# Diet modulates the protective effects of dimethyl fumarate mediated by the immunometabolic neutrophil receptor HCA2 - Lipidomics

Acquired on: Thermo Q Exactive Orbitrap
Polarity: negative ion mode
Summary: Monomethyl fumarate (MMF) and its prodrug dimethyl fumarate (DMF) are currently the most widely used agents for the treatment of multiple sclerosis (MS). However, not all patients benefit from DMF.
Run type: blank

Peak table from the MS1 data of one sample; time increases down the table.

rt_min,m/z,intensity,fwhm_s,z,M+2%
23.17,1156.930,2.3e4,32,-,-
23.17,1408.734,2.3e4,35,-,-
23.17,826.583,2.2e4,21,-,-
23.17,1166.792,2.0e4,42,-,-
23.17,668.367,2.0e4,32,-,-
23.17,1267.053,2.0e4,14,-,-
23.17,604.872,1.8e4,39,-,-
23.17,759.061,1.8e4,26,-,-
23.19,714.928,4.4e4,282,-,-
23.19,1173.800,2.7e4,15,-,-
23.19,1112.821,2.2e4,18,-,-
23.22,774.370,2.1e4,14,-,-
23.22,1351.148,2.1e4,10,-,-
23.22,944.815,1.9e4,10,-,-
23.22,1067.807,1.9e4,12,-,-
23.24,840.872,4.8e4,28,-,-
23.24,1082.812,3.9e4,22,1,-
23.24,1418.239,3.2e4,43,-,-
23.24,1361.175,2.8e4,94,-,-
23.24,1248.793,2.6e4,28,-,-
23.24,1379.176,2.3e4,24,-,-
23.24,910.677,2.1e4,21,-,-
23.24,1019.336,2.0e4,13,-,-
23.24,733.463,1.9e4,17,-,-
23.24,835.350,1.9e4,11,-,-
23.24,808.838,1.8e4,39,-,-
23.27,1175.793,3.1e4,24,-,-
23.27,692.875,2.6e4,67,-,-
23.27,647.130,2.1e4,32,-,-
23.27,1502.334,2.1e4,15,-,-
23.27,898.830,2.0e4,17,-,-
23.29,1163.807,2.8e4,48,-,-
23.29,1218.781,2.7e4,7,-,-
23.29,1476.721,2.2e4,24,-,-
23.31,1354.760,2.3e4,25,-,-
23.31,1005.061,1.9e4,16,-,-
23.31,900.841,1.9e4,14,-,-
23.34,810.862,3.5e4,217,-,-
23.34,960.800,2.5e4,52,-,-
23.34,865.838,2.1e4,40,-,-
23.34,857.834,1.8e4,14,-,-
23.36,715.460,2.9e4,45,-,-
23.36,704.897,2.7e4,103,-,-
23.36,816.554,2.0e4,24,-,-
23.36,1205.776,1.8e4,11,-,-
23.38,706.427,3.3e4,32,-,-
23.38,649.369,2.6e4,11,-,-
23.38,1183.961,2.6e4,30,-,-
23.38,761.494,2.3e4,30,-,-
23.38,638.337,2.3e4,8,-,-
23.38,700.442,2.2e4,32,-,-
23.38,438.099,2.2e4,69,-,-
23.38,639.857,1.9e4,24,-,-
23.38,650.364,1.9e4,17,-,-
23.40,634.118,2.5e4,137,-,-
23.40,1283.788,2.1e4,25,-,-
23.40,974.055,1.8e4,12,-,-
23.40,944.855,1.8e4,24,-,-
23.43,719.860,3.5e4,21,-,-
23.43,1286.774,2.4e4,42,-,-
23.43,1364.791,2.3e4,24,-,-
23.43,957.817,2.3e4,45,-,-
23.43,1046.751,2.0e4,45,-,-
23.45,1070.796,2.6e4,32,-,-
23.45,1168.787,2.2e4,10,-,-
23.47,1046.322,2.5e4,30,-,-
23.47,1025.804,2.4e4,57,-,-
23.47,1295.082,2.1e4,15,-,-
23.49,1128.899,2.6e4,16,-,-
23.49,1173.798,2.0e4,14,-,-
23.52,848.865,5.0e4,151,-,-
23.52,604.919,2.7e4,122,-,-
23.52,1194.995,2.4e4,30,-,-
23.52,944.340,2.2e4,36,-,-
23.52,1207.796,2.1e4,12,-,-
23.52,990.782,2.1e4,19,-,-
23.54,459.327,7.2e4,306,-,-
23.54,959.845,4.0e4,311,-,-
23.54,1238.766,3.0e4,12,-,-
23.54,1033.811,2.7e4,31,-,-
23.54,1215.803,2.6e4,28,-,-
23.54,1174.789,2.6e4,21,-,-
23.56,758.868,6.3e4,183,-,-
23.56,765.875,6.1e4,157,-,-
23.56,1013.815,5.2e4,358,-,-
23.56,1277.081,4.0e4,34,-,-
23.56,1109.897,2.3e4,31,-,-
23.56,498.142,1.9e4,12,-,-
23.56,1243.777,1.9e4,13,-,-
23.56,374.907,1.8e4,28,-,-
23.59,966.817,2.7e4,37,-,-
23.59,1180.807,2.6e4,17,-,-
23.59,1003.785,2.4e4,33,-,-
23.59,685.866,2.4e4,89,-,-
23.59,733.875,2.4e4,7,-,-
23.59,759.369,2.3e4,20,-,-
23.59,1001.814,2.2e4,56,-,-
23.59,797.851,2.2e4,63,-,-
23.59,1191.762,2.1e4,10,-,-
23.59,1170.776,2.0e4,18,-,-
23.59,743.492,1.9e4,14,-,-
23.59,1055.055,1.9e4,29,-,-
23.62,1234.778,2.5e4,14,-,-
23.62,957.867,2.3e4,15,-,-
23.62,1445.266,2.2e4,32,-,-
23.62,876.828,1.9e4,9,-,-
23.64,934.822,3.8e4,301,-,-
23.64,991.810,3.2e4,160,-,-
23.64,801.357,2.9e4,56,-,-
23.64,933.827,2.5e4,28,-,-
23.64,1407.210,2.4e4,14,-,-
23.64,1073.812,2.4e4,25,-,-
23.64,1216.799,2.0e4,25,-,-
23.64,1209.789,1.8e4,14,-,-
23.66,1069.800,3.2e4,24,-,-
23.66,1417.238,3.1e4,81,1,-
23.66,1269.777,2.9e4,53,-,-
23.66,1042.802,2.7e4,86,-,-
23.66,1206.771,2.5e4,10,-,-
23.66,1394.722,2.2e4,13,-,-
23.66,1437.244,2.0e4,14,-,-
23.66,1544.709,1.8e4,12,-,-
23.69,1112.822,3.6e4,60,-,-
23.69,767.868,2.9e4,143,-,-
23.69,1061.793,2.4e4,14,-,-
23.69,935.799,2.3e4,18,-,-
23.69,939.326,2.3e4,11,-,-
23.69,963.024,2.1e4,37,-,-
23.69,965.823,2.1e4,41,-,-
23.69,869.086,2.1e4,125,-,-
23.71,998.820,4.6e4,72,-,-
23.71,1326.732,2.8e4,53,-,-
23.71,824.822,2.0e4,18,-,-
23.71,1370.750,1.9e4,15,-,-
23.71,604.872,1.9e4,14,-,-
23.71,1058.770,1.9e4,9,-,-
23.71,696.878,1.8e4,15,-,-
23.73,1107.805,2.9e4,72,-,-
23.73,1248.790,2.8e4,18,-,-
23.73,1102.791,2.5e4,27,-,-
23.73,1173.798,2.3e4,12,-,-
23.73,685.921,1.9e4,16,-,-
23.75,1110.791,2.3e4,9,-,-
23.75,990.784,2.0e4,5,-,-
23.75,1188.802,1.9e4,30,-,-
23.78,646.940,3.4e4,164,-,-
23.78,869.850,2.8e4,15,-,-
23.78,978.334,2.4e4,21,-,-
23.78,1274.756,2.1e4,10,-,-
23.80,1231.790,2.5e4,49,-,-
23.80,1120.815,2.4e4,18,-,-
23.82,1285.763,3.3e4,95,-,-
23.82,1212.993,2.4e4,45,-,-
23.82,1169.787,2.4e4,8,-,-
23.82,774.371,2.1e4,9,-,-
23.84,1033.811,2.5e4,22,-,-
23.84,1025.803,2.4e4,21,-,-
23.84,740.377,1.8e4,20,-,-
23.87,987.799,3.0e4,112,-,-
23.87,978.763,2.4e4,64,-,-
23.87,1046.826,2.2e4,23,-,-
23.87,1297.084,2.1e4,14,-,-
23.89,767.363,3.3e4,53,-,-
23.89,1192.756,2.8e4,64,-,-
23.89,1148.809,2.6e4,17,-,-
23.89,1299.775,2.4e4,32,-,-
23.89,968.828,2.1e4,10,-,-
23.89,1337.764,2.0e4,11,-,-
23.89,922.796,1.8e4,20,-,-
23.89,973.863,1.8e4,9,-,-
23.92,1133.802,4.1e4,210,1,-
23.92,1283.788,2.5e4,14,-,-
23.92,1109.028,2.4e4,132,-,-
23.92,793.364,1.8e4,22,-,-
23.92,999.320,1.8e4,7,2,-
23.92,1324.778,1.8e4,16,-,-
23.94,1037.826,4.6e4,161,-,-
23.94,1168.788,3.1e4,33,-,-
23.94,1295.084,3.1e4,21,-,-
23.94,919.811,2.9e4,133,-,-
23.94,1218.784,2.8e4,112,-,-
23.94,889.829,2.8e4,29,-,-
23.94,1418.237,2.6e4,7,-,-
23.94,1055.787,2.6e4,131,-,-
23.94,1267.054,2.4e4,22,-,-
23.94,1286.771,2.3e4,25,-,-
23.94,1432.777,2.2e4,10,-,-
23.94,822.845,2.2e4,11,-,-
23.94,937.333,2.2e4,14,-,-
23.94,1367.758,2.1e4,11,-,-
23.94,409.311,1.9e4,49,-,-
23.94,824.821,1.9e4,10,-,-
23.97,1136.785,6.1e4,227,-,-
23.97,1215.804,3.6e4,7,-,-
23.97,851.823,3.6e4,118,-,-
23.97,838.080,2.8e4,193,-,-
23.97,1156.928,2.7e4,31,-,-
23.97,1241.022,2.7e4,46,-,-
23.97,1059.797,2.6e4,106,-,-
23.97,888.598,2.4e4,17,-,-
